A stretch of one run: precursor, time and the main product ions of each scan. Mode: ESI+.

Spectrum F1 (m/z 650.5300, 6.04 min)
(241.1963 | 2), (267.2060 | 4), (285.2147 | 8), (313.2721 | 37), (333.2383 | 2),
(337.2713 | 3), (339.2857 | 8), (351.2514 | 9), (359.2552 | 6), (369.3521 | 9),
(597.4960 | 14), (615.4940 | 100), (633.4984 | 16), (650.5267 | 6)

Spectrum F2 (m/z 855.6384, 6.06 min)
(184.0734 | 15), (185.0757 | 2), (606.4781 | 2), (672.5032 | 2), (796.4941 | 2),
(809.5809 | 2), (837.6133 | 78), (855.6259 | 100)

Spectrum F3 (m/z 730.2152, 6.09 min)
(125.0006 | 3), (184.0733 | 100), (185.0770 | 11), (712.5765 | 4), (728.2426 | 3)

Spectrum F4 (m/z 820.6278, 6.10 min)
(184.0734 | 31), (293.2101 | 23), (369.3522 | 11), (493.3867 | 61), (521.3446 | 100),
(623.4960 | 6), (629.5128 | 8), (631.4904 | 74), (732.5439 | 8), (733.5545 | 34),
(761.4517 | 17), (785.5789 | 20), (803.5890 | 18), (812.5734 | 29)

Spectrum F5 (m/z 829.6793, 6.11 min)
(146.9807 | 3), (184.0730 | 13), (624.5045 | 10), (645.4808 | 13), (646.4847 | 82),
(769.4767 | 10), (770.4764 | 100), (771.5656 | 4), (811.6040 | 5)

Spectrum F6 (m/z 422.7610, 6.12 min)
(86.0959 | 3), (162.9443 | 3), (163.0192 | 3), (295.1937 | 5), (313.2116 | 3),
(367.1943 | 100), (419.2546 | 9), (422.7596 | 33)

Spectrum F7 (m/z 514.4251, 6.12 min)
(88.1130 | 3), (109.1028 | 4), (135.1180 | 2), (146.0819 | 4), (147.1185 | 9),
(149.1329 | 4), (161.1306 | 5), (175.1445 | 6), (243.2110 | 3), (273.2531 | 3),
(287.2701 | 5), (369.3543 | 85), (479.4412 | 2), (514.4235 | 100)

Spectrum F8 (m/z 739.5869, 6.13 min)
(59.0630 | 5), (367.3371 | 12), (368.3380 | 19), (384.3397 | 2), (556.5056 | 60),
(680.4975 | 100), (686.5458 | 3), (737.1782 | 3)

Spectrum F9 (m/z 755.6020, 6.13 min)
(146.9817 | 2), (184.0729 | 34), (367.3338 | 4), (368.3420 | 6), (369.3535 | 3),
(370.3533 | 3), (550.4932 | 2), (571.4714 | 2), (572.4739 | 9), (695.4536 | 2),
(696.4641 | 18), (720.5599 | 3), (737.5951 | 2), (755.6014 | 100)

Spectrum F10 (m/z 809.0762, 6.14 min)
(125.0000 | 4), (184.0737 | 100), (185.0762 | 20), (186.0777 | 8), (805.9851 | 5),
(806.5661 | 2)

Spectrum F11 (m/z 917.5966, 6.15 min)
(217.1607 | 6), (219.1729 | 23), (346.1850 | 5), (362.1771 | 5), (525.2818 | 7),
(564.3392 | 14), (581.3438 | 10), (743.4487 | 14), (756.5518 | 6), (782.4956 | 5),
(799.5121 | 74), (864.6722 | 6), (899.6542 | 8), (917.6010 | 100)

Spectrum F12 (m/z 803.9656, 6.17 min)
(184.0731 | 51), (185.0761 | 4), (413.2660 | 2), (621.4796 | 5), (745.4736 | 6),
(758.5663 | 2), (782.5670 | 93), (783.5690 | 100), (784.5715 | 24), (785.5876 | 3)

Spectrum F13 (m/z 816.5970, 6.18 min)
(184.0732 | 25), (758.5677 | 100), (782.5689 | 9), (783.5727 | 7), (784.5847 | 3),
(798.6380 | 5), (806.5646 | 5), (807.5704 | 5), (808.5812 | 4), (816.5964 | 73)

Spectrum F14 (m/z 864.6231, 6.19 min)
(184.0728 | 11), (806.5623 | 100), (846.6306 | 12), (864.6262 | 37)

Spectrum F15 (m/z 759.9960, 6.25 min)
(86.0983 | 5), (125.0004 | 12), (184.0734 | 100), (184.8501 | 3), (184.9627 | 6),
(185.0760 | 39), (186.0778 | 3), (496.3362 | 3), (497.3419 | 4), (576.5039 | 3),
(757.1335 | 14)

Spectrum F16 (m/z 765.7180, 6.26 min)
(184.0718 | 2), (579.5319 | 14), (580.5365 | 100), (624.5056 | 6)

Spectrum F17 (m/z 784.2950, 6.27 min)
(125.0000 | 4), (184.0735 | 100), (185.0764 | 37), (186.0778 | 14), (782.0531 | 6)

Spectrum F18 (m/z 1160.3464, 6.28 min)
(184.0731 | 13), (721.4766 | 9), (745.4880 | 4), (758.5656 | 89), (759.5695 | 14),
(760.5857 | 6), (780.5498 | 100), (781.5271 | 4), (781.5580 | 14), (782.5674 | 46),
(783.5582 | 9), (804.5500 | 51), (805.5650 | 7), (1160.3348 | 76)

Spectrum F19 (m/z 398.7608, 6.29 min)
(86.0966 | 5), (124.9987 | 5), (162.9448 | 4), (163.0117 | 10), (295.1825 | 7),
(295.2106 | 3), (313.2006 | 4), (319.1934 | 100), (320.1978 | 4), (337.2071 | 32),
(398.7606 | 24)

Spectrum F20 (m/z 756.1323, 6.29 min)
(184.0728 | 100), (185.0660 | 4), (185.0783 | 7), (367.3269 | 8), (368.3366 | 3),
(369.3426 | 19), (369.3546 | 4), (370.3514 | 18), (371.3548 | 3), (702.5618 | 14),
(721.5557 | 11), (734.5510 | 14), (734.5739 | 4), (736.5720 | 25)

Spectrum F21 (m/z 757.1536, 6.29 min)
(184.0726 | 100), (185.0749 | 13), (369.3468 | 20), (370.3568 | 7), (458.2308 | 4),
(575.5037 | 14), (736.5797 | 9), (754.5704 | 7)

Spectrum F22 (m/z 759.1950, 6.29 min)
(86.0981 | 4), (125.0004 | 9), (184.0733 | 100), (184.9624 | 4), (185.0760 | 19),
(496.3380 | 3), (756.1300 | 4), (757.1331 | 7)

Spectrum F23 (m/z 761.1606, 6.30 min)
(86.0969 | 2), (124.9996 | 4), (184.0733 | 100), (185.0762 | 33), (186.0773 | 16),
(758.1293 | 2)

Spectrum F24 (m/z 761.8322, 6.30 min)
(124.9994 | 3), (184.0732 | 100), (185.0761 | 47), (186.0773 | 35), (187.0799 | 5),
(758.5654 | 3), (759.1310 | 6)

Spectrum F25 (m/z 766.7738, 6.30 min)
(184.0730 | 21), (580.5349 | 2), (758.5652 | 100)

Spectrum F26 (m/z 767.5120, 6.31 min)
(184.0731 | 22), (185.0758 | 3), (758.5652 | 100), (759.5693 | 70), (760.5727 | 3)

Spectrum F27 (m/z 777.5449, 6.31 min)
(184.0741 | 3), (478.3250 | 10), (490.2952 | 2), (502.3252 | 11), (575.5027 | 4),
(649.4171 | 5), (664.2645 | 2), (737.4393 | 2), (758.5601 | 2), (758.5757 | 4),
(759.5699 | 3), (760.5697 | 3), (761.5781 | 2), (777.5391 | 100)

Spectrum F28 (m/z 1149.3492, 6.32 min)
(184.0726 | 7), (758.5662 | 100), (759.5699 | 19), (780.5496 | 5), (781.5531 | 4),
(782.5683 | 50), (783.5737 | 5), (1149.3359 | 6)

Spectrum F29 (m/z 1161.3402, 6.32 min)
(184.0731 | 13), (758.5615 | 100), (759.5688 | 23), (760.5779 | 4), (780.5504 | 32),
(781.5478 | 13), (782.5654 | 93), (783.5656 | 15), (784.5779 | 11), (804.5479 | 7),
(805.5488 | 6), (806.5700 | 18), (808.6017 | 4), (1161.3379 | 49)

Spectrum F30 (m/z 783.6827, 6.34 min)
(124.9999 | 4), (184.0730 | 100), (185.0760 | 30), (781.0515 | 10)

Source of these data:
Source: Rattus norvegicus
Sample: genotype: low capacity runner; method: reversed phase LC-QTOF; feeding state: Fed; treatment: caloric restriction 40%; time: 52 weeks of diet; material: plasma
Title: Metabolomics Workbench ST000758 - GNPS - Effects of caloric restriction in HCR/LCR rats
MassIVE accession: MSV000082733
